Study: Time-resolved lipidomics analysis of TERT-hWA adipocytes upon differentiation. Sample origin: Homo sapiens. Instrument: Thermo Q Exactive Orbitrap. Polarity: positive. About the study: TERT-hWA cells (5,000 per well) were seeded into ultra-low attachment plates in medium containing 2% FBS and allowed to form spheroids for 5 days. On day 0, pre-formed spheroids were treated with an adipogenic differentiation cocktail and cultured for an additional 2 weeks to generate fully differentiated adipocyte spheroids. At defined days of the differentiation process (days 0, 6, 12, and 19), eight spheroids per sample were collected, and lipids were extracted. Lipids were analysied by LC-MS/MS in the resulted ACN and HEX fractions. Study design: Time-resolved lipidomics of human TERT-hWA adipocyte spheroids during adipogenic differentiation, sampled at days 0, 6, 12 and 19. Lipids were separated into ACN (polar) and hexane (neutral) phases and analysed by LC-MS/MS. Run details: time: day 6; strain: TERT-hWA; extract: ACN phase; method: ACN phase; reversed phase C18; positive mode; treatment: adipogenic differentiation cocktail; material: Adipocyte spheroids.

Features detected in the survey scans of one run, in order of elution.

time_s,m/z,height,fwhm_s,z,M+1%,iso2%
732,774.544,1.3e5,16,1,53,-
732,796.525,7.4e4,11,-,-,-
732,724.526,7.0e4,13,-,-,-
732,415.186,4.4e4,198,-,-,-
732,286.274,4.4e4,73,-,-,-
732,320.244,3.9e4,32,-,-,-
732,381.341,3.4e4,13,-,-,-
734,778.575,1.3e5,16,1,53,-
734,350.218,5.0e4,388,-,-,-
734,628.194,3.6e4,40,-,-,-
737,724.490,9.6e4,11,-,-,-
737,717.388,7.2e4,11,-,-,-
737,355.281,3.7e4,19,-,-,-
740,641.513,1.0e5,16,-,-,-
740,636.557,9.2e4,14,-,-,-
740,330.170,4.3e4,33,-,-,-
740,406.244,3.5e4,30,-,-,-
742,718.575,1.5e5,49,1,44,-
745,772.622,5.5e4,43,-,-,-
745,431.239,3.9e4,83,-,-,-
745,635.880,3.4e4,30,-,-,-
745,295.943,3.1e4,30,-,-,-
748,328.248,3.6e4,49,-,-,-
751,260.194,3.4e4,24,-,-,-
753,830.809,4.4e4,51,-,-,-
756,770.570,6.6e4,16,-,-,-
756,400.903,5.6e4,467,-,-,-
756,772.585,4.2e4,13,-,-,-
756,448.351,3.8e4,51,-,-,-
759,796.621,3.6e4,27,-,-,-
759,305.245,3.4e4,27,-,-,-
764,721.595,6.0e4,43,-,-,-
764,444.287,4.1e4,49,-,-,-
767,326.254,3.8e4,43,-,-,-
767,555.178,3.7e4,19,-,-,-
767,450.322,3.4e4,59,-,-,-
770,610.541,7.9e4,11,-,-,-
770,754.577,6.3e4,19,-,-,-
770,300.254,4.7e4,188,-,-,-
770,840.649,4.7e4,24,-,-,-
770,276.879,4.2e4,54,-,-,-
770,803.545,3.7e4,43,-,-,-
772,720.591,1.2e5,51,-,-,-
772,768.553,8.5e4,16,-,-,-
772,284.994,4.0e4,24,-,-,-
772,332.006,3.3e4,16,-,-,-
775,294.264,3.5e4,19,-,-,-
778,488.505,7.2e4,27,-,-,-
778,342.301,4.5e4,239,-,-,-
778,271.227,3.9e4,73,-,-,-
778,297.169,3.8e4,46,-,-,-
778,255.121,3.4e4,35,-,-,-
780,810.600,1.3e5,45,1,46,-
780,399.251,4.0e4,65,-,-,-
780,257.100,3.7e4,54,-,-,-
786,763.605,8.2e4,40,-,-,-
786,590.554,6.5e4,32,-,-,-
786,759.639,6.1e4,21,-,-,-
786,630.806,6.0e4,238,-,-,-
786,698.793,4.3e4,99,-,-,-
788,419.352,1.2e5,13,-,-,-
788,785.654,9.6e4,69,1,58,-
788,402.825,3.8e4,45,-,-,-
788,427.847,3.1e4,19,-,-,-
791,944.739,6.0e4,19,-,-,-
791,389.346,4.0e4,160,-,-,-
791,390.249,3.9e4,59,-,-,-
791,476.906,3.8e4,19,-,-,-
794,786.254,9.1e4,13,-,-,-
794,787.255,7.5e4,11,-,-,-
794,468.816,4.3e4,209,-,-,-
794,346.032,4.0e4,45,-,-,-
794,296.207,3.7e4,21,-,-,-
796,366.264,5.0e4,75,-,-,-
796,470.246,4.8e4,19,-,-,-
799,373.140,4.8e4,212,-,-,-
799,258.207,4.5e4,148,-,-,-
799,316.176,3.6e4,21,-,-,-
802,265.142,4.6e4,131,-,-,-
802,489.877,4.1e4,21,-,-,-
802,260.194,3.8e4,29,-,-,-
807,596.610,1.4e5,19,-,-,-
807,665.462,4.5e4,27,-,-,-
807,406.244,4.4e4,24,-,-,-
807,538.801,3.8e4,27,-,-,-
807,407.282,3.8e4,21,-,-,-
807,326.254,3.5e4,24,-,-,-
810,638.657,1.4e5,21,1,41,-
810,652.673,1.3e5,19,1,59,-
810,799.670,5.8e4,53,-,-,-
810,309.284,4.5e4,174,-,-,-
810,1032.774,4.5e4,53,-,-,-
810,293.210,3.8e4,16,-,-,-
812,381.341,4.0e4,24,-,-,-
812,322.296,3.7e4,19,-,-,-
815,612.557,9.0e4,16,-,-,-
815,427.246,3.9e4,80,-,-,-
815,399.251,3.9e4,24,-,-,-
815,432.919,3.6e4,35,-,-,-
818,402.825,4.4e4,69,-,-,-
